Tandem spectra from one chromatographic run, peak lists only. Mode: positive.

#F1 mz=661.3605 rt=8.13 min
strong (>30%): 661.3557
medium (5-30%): 538.4641 541.4063 542.4093 557.3831 582.5018 616.4221
weak (<5%): 239.0904 265.1244 283.1078 309.1234 376.8608 438.3343 581.4033

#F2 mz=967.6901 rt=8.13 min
strong (>30%): 967.6918
medium (5-30%): 173.1499 963.7457 964.7407 965.7399
weak (<5%): 116.1100 177.1037 243.1648 274.1147 329.2393 617.3388 621.3859 848.8796 962.7216

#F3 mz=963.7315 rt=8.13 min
strong (>30%): 963.7383
medium (5-30%): 115.1111 117.0911 173.1519 231.1958 232.1967 289.2317 347.2782 617.3432 945.6962
weak (<5%): 233.1763 646.9473 946.6903 961.7158

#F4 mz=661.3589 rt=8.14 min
strong (>30%): 661.3577
medium (5-30%): 541.4056 542.4106 581.4006 582.5008
weak (<5%): 131.1030 145.1270 173.0689 239.0878 266.1051 287.1414 493.3618 581.4457 607.9577

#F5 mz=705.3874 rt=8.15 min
strong (>30%): 585.4319 705.3789
medium (5-30%): 212.0255 237.0865 303.1958 337.2725 365.1297 366.1382 377.8034 582.4905 583.4903 586.4408 617.3142 654.9369

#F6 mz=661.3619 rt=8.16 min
strong (>30%): 661.3543
medium (5-30%): 541.4062
weak (<5%): 142.9396 195.0579 239.0874 309.1302 362.2740 371.2218 538.4521 542.4081 558.4069 582.4909 583.4921 659.5334

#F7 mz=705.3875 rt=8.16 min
strong (>30%): 585.4323 705.3823
medium (5-30%): 133.0862 184.8873 210.8630 233.1718 243.1181 303.0465 365.1348 366.1426 449.3181 575.3842 586.4295 604.4514

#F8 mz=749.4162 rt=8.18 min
strong (>30%): 629.4567 749.4101
medium (5-30%): 117.0888 269.7164 289.2302 299.2314 327.7542 361.2588 425.3404 449.3242 457.7881 626.5276 630.4601 631.4589

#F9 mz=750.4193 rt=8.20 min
strong (>30%): 629.4573 750.4094
medium (5-30%): 115.1100 142.9363 173.1521 176.1370 214.1465 231.1925 233.1776 239.0884 243.1750 272.1973 298.7424 630.4573

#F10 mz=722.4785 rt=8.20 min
strong (>30%): 642.5160 643.5129
medium (5-30%): 231.1753 277.1477 297.0575 314.9034 415.2658 489.7419 625.4894 626.5168 644.5195 647.4694 719.4720 720.1604

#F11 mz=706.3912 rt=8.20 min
strong (>30%): 585.4307 586.4334 706.3873
medium (5-30%): 195.0562 239.0846 243.1158 309.1233 365.1290 366.1488 541.3998 625.4234 625.4966 626.5079 704.6976

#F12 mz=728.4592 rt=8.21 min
strong (>30%): 603.4391 604.4496 647.4698
medium (5-30%): 233.1717 250.1209 251.0462 308.1729 366.1309 605.4523 644.5349 648.4761 649.4816 704.9398 726.3970

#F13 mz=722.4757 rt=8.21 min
strong (>30%): 626.5151 642.5134 643.5138
medium (5-30%): 175.0174 207.2124 274.1901 308.2672 389.2535 586.9685 625.4854 627.5168 644.5229 647.4697 661.3675

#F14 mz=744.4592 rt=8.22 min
strong (>30%): 647.4713 648.4724
medium (5-30%): 173.1548 629.4574 649.4774
weak (<5%): 174.1595 212.1670 239.0831 265.1059 272.1965 309.1230 537.5644 647.3714 650.4748

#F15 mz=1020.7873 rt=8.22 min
strong (>30%): 1020.7762
medium (5-30%): 115.1073 117.0888 129.0913 173.1527 231.1935 313.1806 416.9722 427.2164 705.3699 793.4450 795.5815 881.4828 1017.5068

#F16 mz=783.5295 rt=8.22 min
strong (>30%): 686.5364 687.5416 691.4922
medium (5-30%): 113.1342 133.0841 133.9799 206.0406 233.0594 277.0949 473.1351 688.5540 692.5060 707.4535 780.6179

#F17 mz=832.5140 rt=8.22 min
strong (>30%): 735.5206
medium (5-30%): 717.5129 730.5784 731.5704 732.5659 736.5279 737.5334 749.4191
weak (<5%): 133.0789 161.0191 366.1424 751.4221 752.4943 830.6423

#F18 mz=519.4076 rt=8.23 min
strong (>30%): 173.1528 510.8901 511.3898 513.3666 513.8698 519.4047
medium (5-30%): 117.0915 231.1948 243.1738 269.7150 298.7390 330.2331 472.8156 511.8948

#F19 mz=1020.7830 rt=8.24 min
strong (>30%): 1020.7784
weak (<5%): 159.1427 173.1519 176.1372 177.1122 189.1505 243.9404 348.2915 391.1979 705.3998 793.2958 793.4178 881.4949 882.4908

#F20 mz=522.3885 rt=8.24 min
strong (>30%): 173.1528 510.8864 511.3926 511.8898 513.8722 519.4065 519.9045 522.3832
medium (5-30%): 115.1091 117.0898 214.1481 269.7190 512.3898 513.3685

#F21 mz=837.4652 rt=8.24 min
strong (>30%): 837.4612
medium (5-30%): 222.1454 493.3482 629.4612 643.1650 674.4769 717.5092 718.5193 735.5255 736.5225 737.5297 749.4084
weak (<5%): 542.3788 673.4930

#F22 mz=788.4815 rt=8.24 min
strong (>30%): 691.4952 692.4932
medium (5-30%): 673.4798 687.5461 688.5441 693.5043 786.6298
weak (<5%): 153.1211 186.0869 287.1598 301.1841 310.2009 360.8323 771.4611

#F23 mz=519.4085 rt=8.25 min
strong (>30%): 173.1522 510.8907 511.3930 513.3683 519.4039
medium (5-30%): 115.1102 117.0911 214.1560 231.1957 269.7167 272.1973 299.2377 511.8929 513.8694

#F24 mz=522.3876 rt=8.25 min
strong (>30%): 173.1526 510.8900 511.3927 511.8964 513.3691 513.8688 519.4066 519.9053 522.3839
medium (5-30%): 115.1113 231.1964 233.1733 243.1732 520.4095

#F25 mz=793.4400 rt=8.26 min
strong (>30%): 793.4366
medium (5-30%): 228.2046 309.1408 425.3860 673.4832 674.4857 675.3434 675.4977 691.4892 692.4988 693.4938 705.3779 713.5460 791.5909

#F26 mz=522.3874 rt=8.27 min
strong (>30%): 173.1530 510.8915 511.3930 513.3683 519.4062 519.9063 522.3842
medium (5-30%): 115.1103 214.1539 231.1933 243.1747 511.8952 513.8690 520.4064

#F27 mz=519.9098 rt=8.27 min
strong (>30%): 173.1530 510.8905 511.3927 513.3677 519.9080
medium (5-30%): 115.1112 117.0901 231.1939 233.1738 269.7175 330.2392 511.8936 513.8712 514.3727

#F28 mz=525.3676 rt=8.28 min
strong (>30%): 513.8693 521.8814 522.3833 522.8846 525.3656
medium (5-30%): 115.1110 173.1539 185.1318 214.1525 243.1791 447.2905 513.3694 514.3696 523.3837

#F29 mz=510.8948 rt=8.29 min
strong (>30%): 115.1104 173.1524 231.1939 269.7189 510.8895
medium (5-30%): 117.0906 174.1567 175.1336 214.1531 233.1738 243.1751 298.7415 327.7611 347.2784

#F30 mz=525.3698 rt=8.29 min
strong (>30%): 513.8690 521.8802 522.3835 522.8854 525.3663
medium (5-30%): 115.1103 173.1511 214.1510 231.1926 272.1952 513.3696 514.3726 514.8769 523.3824

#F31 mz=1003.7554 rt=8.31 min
strong (>30%): 115.1109 173.1515 231.1924
medium (5-30%): 115.0740 117.0883 159.1337 174.1557 175.1302 232.1939 233.1704 289.2377 347.2809 425.3069 1003.7506

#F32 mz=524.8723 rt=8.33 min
strong (>30%): 513.3676 521.8804 522.3810
medium (5-30%): 115.1098 173.1508 174.1560 214.1498 231.1980 243.1732 272.1944 289.2355 513.8657 514.3704 522.8853

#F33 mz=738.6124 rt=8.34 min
strong (>30%): 145.1221 289.2351
medium (5-30%): 146.1253 217.1797 218.1773 290.2411 361.2965 362.2932 433.3470 434.3544 505.4131 577.4590 721.5830 738.6210

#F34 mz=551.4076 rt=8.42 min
strong (>30%): 539.9113 540.4112 540.9146 542.3842 548.4247 548.9286 549.4293 551.4037
medium (5-30%): 173.1518 233.1734 272.1971 405.3175 542.8865 543.3972

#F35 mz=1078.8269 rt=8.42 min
strong (>30%): 1078.8181
medium (5-30%): 115.1095 117.0911 173.1520 179.0542 466.3658 607.2758 759.3184 1062.7975

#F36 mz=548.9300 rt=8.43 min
strong (>30%): 173.1532 539.9142 540.4132 542.3906 548.9241
medium (5-30%): 115.1106 231.1942 233.1740 243.1707 269.7146 301.2146 405.3209 540.9113 542.8939

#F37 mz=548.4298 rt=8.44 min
strong (>30%): 539.9106 540.4116 548.4248
medium (5-30%): 115.1097 117.0899 173.1521 231.1943 233.1737 269.7162 298.7416 540.9156 541.4141 542.3882 542.8879

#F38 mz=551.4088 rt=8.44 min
strong (>30%): 173.1517 539.9119 540.4116 542.3908 548.4227 548.9270 551.4038
medium (5-30%): 117.0907 231.1951 298.7365 540.9172 541.4077 542.8920 549.4274

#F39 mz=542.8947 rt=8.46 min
strong (>30%): 115.1103 117.0896 173.1514 231.1936 298.7376 539.9121 540.4122
medium (5-30%): 175.1308 233.1734 269.7172 272.1964 301.2180 540.9115 542.8897

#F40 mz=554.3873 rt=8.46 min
strong (>30%): 550.9038 551.4039 551.9048 554.3835
medium (5-30%): 115.1122 173.1515 214.1544 243.1727 272.1941 429.2756 542.3898 542.8909 543.3881 552.4062

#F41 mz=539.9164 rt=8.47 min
strong (>30%): 115.1107 173.1527 231.1953 269.7180 298.7383 539.9129
medium (5-30%): 117.0912 175.1297 214.1537 243.1759 270.2181 289.2347 327.7626 405.3203

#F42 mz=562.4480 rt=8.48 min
strong (>30%): 554.4282 559.3956 562.4421
medium (5-30%): 173.1532 337.0952 365.1415 540.4112 553.9341 555.4324 558.8901 559.3874 559.8582 559.8936 560.3539

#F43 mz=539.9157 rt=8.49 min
strong (>30%): 115.1107 173.1527 231.1953 269.7171 539.9124
medium (5-30%): 117.0894 174.1550 214.1544 233.1742 243.1749 251.1862 289.2351 298.7407 327.7566

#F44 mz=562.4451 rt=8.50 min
strong (>30%): 562.4415
medium (5-30%): 115.1132 173.1520 366.1357 435.2932 540.4129 550.8784 551.3781 553.9231 554.4279 554.9454 559.3855 559.8604 560.3997

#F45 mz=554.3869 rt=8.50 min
strong (>30%): 550.9031 551.4053 551.9056 554.3869
medium (5-30%): 115.1111 173.1533 214.1543 231.1929 243.1753 301.2217 542.3906 542.8925 543.3906 552.4072

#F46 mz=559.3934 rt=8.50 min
strong (>30%): 101.0637 115.1102 173.1557 175.0967 231.1950 251.1673 295.2723 337.1036 367.2398 425.2740 524.8910 554.0311 557.4338 559.3902

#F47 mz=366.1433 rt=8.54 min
strong (>30%): 119.0807 242.8544 243.0929 295.0083 347.3268 348.3205

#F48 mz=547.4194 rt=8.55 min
strong (>30%): 539.9127 540.4126 547.4149
medium (5-30%): 115.1102 173.1523 175.1295 272.1954 298.7369 301.2140 356.7861 405.3206 540.9174 542.3875 542.8885

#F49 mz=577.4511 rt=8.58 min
strong (>30%): 577.4462
medium (5-30%): 115.1085 117.0890 146.0912 151.9669 173.1526 175.1365 357.2757 359.2551 386.3171 568.9303 569.4337 569.9379 574.4019

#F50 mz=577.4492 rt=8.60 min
strong (>30%): 568.9308 577.4476
medium (5-30%): 115.1097 173.1544 175.1333 231.1968 298.7407 301.2220 569.4308 569.9360 571.4205 571.9128
weak (<5%): 269.7179 385.8135

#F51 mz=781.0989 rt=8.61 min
strong (>30%): 781.0936
medium (5-30%): 115.1415 116.1186 117.0904 195.1750 231.1949 337.0995 338.1086 369.2995 389.2577 467.3755 744.4304 778.9696 779.5801

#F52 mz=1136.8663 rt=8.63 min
strong (>30%): 1136.8533
medium (5-30%): 115.1164 173.1576 265.1922 294.1659 413.3105 506.2152 895.9777 974.3302

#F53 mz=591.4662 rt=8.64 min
strong (>30%): 591.4606
medium (5-30%): 173.1485 366.1600 580.3880 582.9419 583.4527 583.9631 587.7684 587.9074 588.1221 588.4138 588.9005 589.4078 589.7269

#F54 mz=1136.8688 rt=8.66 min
strong (>30%): 1136.8585
medium (5-30%): 115.1113 117.0924
weak (<5%): 101.0934 197.0374 243.9433 295.9209 423.8205 481.3830 582.9109 669.9695 718.4700 972.7599 1040.9210

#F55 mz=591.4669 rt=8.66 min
strong (>30%): 591.4606
medium (5-30%): 117.0898 173.1531 231.1920 291.2132 580.4047 582.9418 583.9473 588.4072 588.8710 588.9092 589.3823 589.4225 589.8861

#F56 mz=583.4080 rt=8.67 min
strong (>30%): 579.9218 580.4241 580.9268 583.4055
medium (5-30%): 173.1529 214.1528 231.1928 243.1729 272.1951 330.2369 571.4104 571.9155 572.4124 581.4283

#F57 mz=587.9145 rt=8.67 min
strong (>30%): 582.9481 587.9135
medium (5-30%): 115.1097 231.1943 327.7686 365.1328 579.3962 579.8824 580.3998 580.7902 581.4373 583.4537 584.3909 586.0987

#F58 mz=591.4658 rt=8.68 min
strong (>30%): 591.4618
medium (5-30%): 173.1536 231.1944 365.1404 457.1126 568.9297 580.4034 582.9525 583.4468 583.9542 587.8981 588.4180 588.9106 589.4171

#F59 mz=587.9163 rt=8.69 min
strong (>30%): 173.1538 582.9567 587.9149
medium (5-30%): 251.1600 292.7321 425.8003 568.9351 579.3969 579.9070 580.3904 581.0863 584.4034 584.8997 585.9195

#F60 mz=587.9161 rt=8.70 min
strong (>30%): 587.9102
medium (5-30%): 115.1096 117.0891 184.8876 191.0147 280.1866 289.2278 337.1218 338.2307 579.3973 579.8923 581.1093 582.9521 584.4056

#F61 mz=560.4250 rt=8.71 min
strong (>30%): 115.0733 115.1098 117.0896 173.1523 174.1533 175.1319 231.1951 233.1737 291.2158 407.2925
medium (5-30%): 231.1550 347.2848 349.2600 558.9033

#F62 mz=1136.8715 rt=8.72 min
strong (>30%): 1136.8610
medium (5-30%): 117.0954 173.1522 233.9164 365.1316 405.3304 597.1378 1119.8646
weak (<5%): 159.1352 231.1994 380.7536 423.3301 453.8539 480.7820

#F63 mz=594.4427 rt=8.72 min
strong (>30%): 591.4619 591.9598 592.4623 594.4404
medium (5-30%): 119.1004 227.1993 243.1741 341.7735 405.3086 583.4515 590.3867 590.8918 591.3745 592.7771

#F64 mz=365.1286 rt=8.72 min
strong (>30%): 129.9830 164.0838 174.1454 254.8981

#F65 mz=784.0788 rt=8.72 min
strong (>30%): 173.1532 780.5966 781.0956 781.5947 784.0730
medium (5-30%): 115.1107 117.0904 231.1910 365.1344 444.3321 748.2761 777.5444 782.0946 782.4088

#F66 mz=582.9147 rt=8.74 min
strong (>30%): 579.9236 580.4269 580.9270
medium (5-30%): 115.1116 173.1519 214.1550 243.1774 301.2188 571.4134 571.9129 572.4150
weak (<5%): 231.1964 371.2413 579.4454

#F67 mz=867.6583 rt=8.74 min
strong (>30%): 867.6570
medium (5-30%): 116.1336 117.0879 173.1517 174.1584 175.1353 231.1970 232.1940 233.1763 272.1859 365.7852 543.3721 806.5494 865.6407

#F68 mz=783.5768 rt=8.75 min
strong (>30%): 780.5908 781.0953 781.5947 783.5730
medium (5-30%): 115.1115 117.0890 173.1530 231.1901 365.1320 369.2599 429.2896 772.5818 780.2574 781.3099

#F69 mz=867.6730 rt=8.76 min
strong (>30%): 117.0892 173.1532 233.1724
medium (5-30%): 115.1245 141.1168 159.1301 163.0946 214.1672 317.9062 327.7545 370.2744 563.4008 825.1356 862.2079

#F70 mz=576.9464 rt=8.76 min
strong (>30%): 173.1513 568.9319 569.4307 569.9376
medium (5-30%): 115.1121 117.0887 175.1291 233.1725 243.1748 269.7172 298.7372 327.7575 571.4169 571.9102

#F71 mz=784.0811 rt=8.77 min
strong (>30%): 780.5950 781.0941 781.5911 782.0981 784.0697
medium (5-30%): 115.0796 115.1106 117.0888 173.1523 233.1700 365.1349 366.1429 773.0753 780.2179

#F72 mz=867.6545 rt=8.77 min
strong (>30%): 867.6563
medium (5-30%): 115.0838 115.1084 117.0886 132.9371 173.1512 175.1252 233.1703 234.1777 342.8618 419.0981 596.4862 748.5906 864.6384

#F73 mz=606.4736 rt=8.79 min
strong (>30%): 597.9515 606.4694
medium (5-30%): 117.0567 173.1538 214.1556 275.0767 327.7474 357.2759 598.4551 600.4244 600.9351
weak (<5%): 174.1585 241.1969 308.9870

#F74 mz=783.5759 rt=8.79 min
strong (>30%): 780.5912 781.0968 781.5953 783.5730
medium (5-30%): 115.1102 117.0898 173.1526 231.1961 233.1712 365.1258 366.1313 429.2851 772.0856 775.5616

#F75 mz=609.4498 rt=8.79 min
strong (>30%): 606.4691 606.9681 607.4721 609.4467
medium (5-30%): 115.1074 117.0890 173.1535 405.3221 597.9569 598.4529 598.9694 599.5790 600.4182 600.9279

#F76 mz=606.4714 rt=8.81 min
strong (>30%): 597.9553 598.4595 606.4667
medium (5-30%): 115.1110 117.0885 173.1519 298.7367 327.7538 598.9542 600.4255 601.4243
weak (<5%): 118.0935 269.7174 599.4689

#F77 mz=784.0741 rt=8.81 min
strong (>30%): 780.5883 781.0921 781.5936 784.0721
medium (5-30%): 115.1110 173.1529 290.2370 365.1317 366.1287 369.2686 772.0886 772.5931 773.0676 782.0955

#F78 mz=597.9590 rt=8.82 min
strong (>30%): 173.1530 231.1911 597.9537
medium (5-30%): 117.0880 175.1315 233.1744 269.7171 272.1965 291.2134 298.7409 301.2134 327.7560 356.7812 405.3127

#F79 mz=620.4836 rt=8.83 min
strong (>30%): 620.4809
medium (5-30%): 115.1110 117.0920 173.1545 175.1338 289.2412 339.2231 610.1397 611.9599 612.6518 617.2938 617.4374 617.9353 618.4352

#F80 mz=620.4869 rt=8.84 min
strong (>30%): 620.4830
medium (5-30%): 173.1500 272.1891 616.9397 617.4470 617.9291 618.4261
weak (<5%): 115.1089 117.0889 233.1726 611.9679 612.9816 617.8054 618.5277

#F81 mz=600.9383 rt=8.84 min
strong (>30%): 115.1105 117.0884 173.1527 231.1913 233.1757 243.1709 298.7419 597.9557 598.4565 598.9540 600.9323
medium (5-30%): 175.1322 347.2774 405.3153

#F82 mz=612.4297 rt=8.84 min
strong (>30%): 608.9451 609.4469 609.9495
medium (5-30%): 117.0897 173.1514 600.4263 600.9308 601.4362 610.4501 612.4269
weak (<5%): 115.1112 185.1312 243.1765 272.1982

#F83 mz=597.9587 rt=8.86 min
strong (>30%): 173.1530 231.1940 597.9543
medium (5-30%): 115.1105 117.0899 174.1561 233.1742 269.7173 272.1967 289.2368 298.7412 328.2602 356.7851 385.8035

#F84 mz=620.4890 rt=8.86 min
strong (>30%): 620.4844
medium (5-30%): 173.1548 597.9520 617.4329 617.9421 618.4344
weak (<5%): 115.1109 231.1931 598.4495 600.4073 609.4283 611.9688 612.4741 616.9338

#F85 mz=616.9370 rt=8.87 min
strong (>30%): 611.9739 616.9325
medium (5-30%): 115.1112 117.0921 173.1495 323.3104 359.2481 503.3033 608.4213 609.9250 612.4916 613.4279 613.9268 614.4408

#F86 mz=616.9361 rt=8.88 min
strong (>30%): 616.9335
medium (5-30%): 115.1121 173.1531 174.1552 289.2334 608.4135 608.9183 609.4208 611.9733 612.4584 613.4256 613.4711 613.9385 614.4400

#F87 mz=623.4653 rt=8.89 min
strong (>30%): 620.4847 620.9847 621.4877 623.4687
medium (5-30%): 115.1108 173.1485 174.1547 231.1972 611.9753 612.4745 612.9720 619.4092 619.9193 621.5604

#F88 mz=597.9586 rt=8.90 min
strong (>30%): 115.1104 173.1527 269.7170 597.9539
medium (5-30%): 117.0899 174.1565 231.1943 233.1730 270.2197 272.1929 289.2360 298.7394 299.2408 327.7611

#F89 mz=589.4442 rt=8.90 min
strong (>30%): 115.1099 173.1526 175.1305
medium (5-30%): 116.1121 117.0903 159.1376 174.1536 231.1928 233.1734 234.1799 289.2335 291.2172 349.2563 587.7512

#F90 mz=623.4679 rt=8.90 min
strong (>30%): 620.4847 620.9845 621.4843 623.4598
medium (5-30%): 173.1495 298.7424 347.2754 598.4470 598.9494 611.9697 612.4717 612.9714 619.9086 620.4148

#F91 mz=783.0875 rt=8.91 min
strong (>30%): 780.5924 781.0909
medium (5-30%): 115.1099 117.0910 173.1531 233.1822 269.7312 365.1344 611.4373 611.9172 772.5797 775.7597 779.8777 780.9492

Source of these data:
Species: Homo sapiens
MS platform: maXis
Preparation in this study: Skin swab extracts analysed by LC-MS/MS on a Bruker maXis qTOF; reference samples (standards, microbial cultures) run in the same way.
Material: skin swab
Project: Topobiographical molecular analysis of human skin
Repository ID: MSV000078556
